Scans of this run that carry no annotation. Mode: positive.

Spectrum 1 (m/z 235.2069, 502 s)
very strong: 235.204
medium: 64.997 97.100 107.086 116.002 131.048 131.083 137.092 149.141 151.113 163.116 164.156 165.128 175.108 178.157 179.108 179.144 183.142 215.100 219.147 233.154 233.191

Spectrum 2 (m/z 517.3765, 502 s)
very strong: 297.240 517.370
medium: 223.208 293.246 294.278 298.243
weak: 111.080 155.822 174.840 227.192 252.213 274.237 279.231 283.238 292.268 294.247 295.257 297.181 309.270 351.717 408.131 515.366

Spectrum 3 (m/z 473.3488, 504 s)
very strong: 473.345
strong: 253.215
medium: 155.994 179.020 183.009 223.207 224.211 225.131 245.184 249.181 250.178 250.216 251.091 251.200 252.238 253.154 254.248 263.193 357.804 360.755 470.353 471.317

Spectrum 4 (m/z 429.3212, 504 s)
very strong: 429.318
strong: 223.206
medium: 139.112 153.129 165.952 205.131 209.189 224.208 322.136
weak: 125.095 191.005 207.182 209.148 210.191 242.062 321.209 408.333 413.234 427.208

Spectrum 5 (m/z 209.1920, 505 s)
very strong: 209.190
medium: 105.068 107.085 111.080 136.083 191.174 207.174
weak: 91.050 95.086 109.102 123.084 124.076 125.098 144.040 147.121 155.106 165.170 166.960 178.161 189.110 194.126 197.124

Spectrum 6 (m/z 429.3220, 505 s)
very strong: 429.318
medium: 130.073 209.189 210.188 223.207 327.092 373.159
weak: 151.091 223.029 224.209 248.155 311.296 331.245 388.225 389.213 392.286 411.309 427.245

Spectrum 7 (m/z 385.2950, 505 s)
very strong: 385.294
medium: 223.067 223.204
weak: 193.082 228.137 258.173 268.203 269.147 280.176 293.235 303.130 327.191 360.196 383.151 383.204 383.268

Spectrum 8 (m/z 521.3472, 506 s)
very strong: 297.239 521.346
strong: 311.251
medium: 156.075 223.204 233.081 235.207 237.182 249.187 268.167 275.171 297.198 298.246 299.201 301.140 303.228 315.195 324.733 364.148 422.222 463.337 518.369

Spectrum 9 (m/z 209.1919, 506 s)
very strong: 209.189
medium: 97.063 111.080 137.095 176.118 179.099
weak: 95.084 109.063 122.072 123.114 125.094 136.114 170.100 184.843 191.180 192.189 193.124 194.133 196.123 207.174

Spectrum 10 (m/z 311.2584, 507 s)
very strong: 311.255
medium: 111.048 153.056 167.184 171.063 191.103 193.193 209.116 218.138 236.173 237.110 238.122 251.234 255.122 269.217 271.171 291.267 292.276 293.167 309.197 309.240 309.277

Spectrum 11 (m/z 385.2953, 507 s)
very strong: 385.292
weak: 167.110 181.054 223.200 298.253 317.240 355.211 367.352 374.674 378.201 382.335 383.217 383.254

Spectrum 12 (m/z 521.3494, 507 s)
very strong: 297.240
strong: 298.243 521.345
medium: 301.137
weak: 223.210 224.214 239.191 245.116 250.067 250.186 267.277 290.173 297.108 299.206 299.255 300.242 301.209 311.255 312.251 315.231 519.313

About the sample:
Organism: Cyanobacteria
Acquired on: maXis
Preparation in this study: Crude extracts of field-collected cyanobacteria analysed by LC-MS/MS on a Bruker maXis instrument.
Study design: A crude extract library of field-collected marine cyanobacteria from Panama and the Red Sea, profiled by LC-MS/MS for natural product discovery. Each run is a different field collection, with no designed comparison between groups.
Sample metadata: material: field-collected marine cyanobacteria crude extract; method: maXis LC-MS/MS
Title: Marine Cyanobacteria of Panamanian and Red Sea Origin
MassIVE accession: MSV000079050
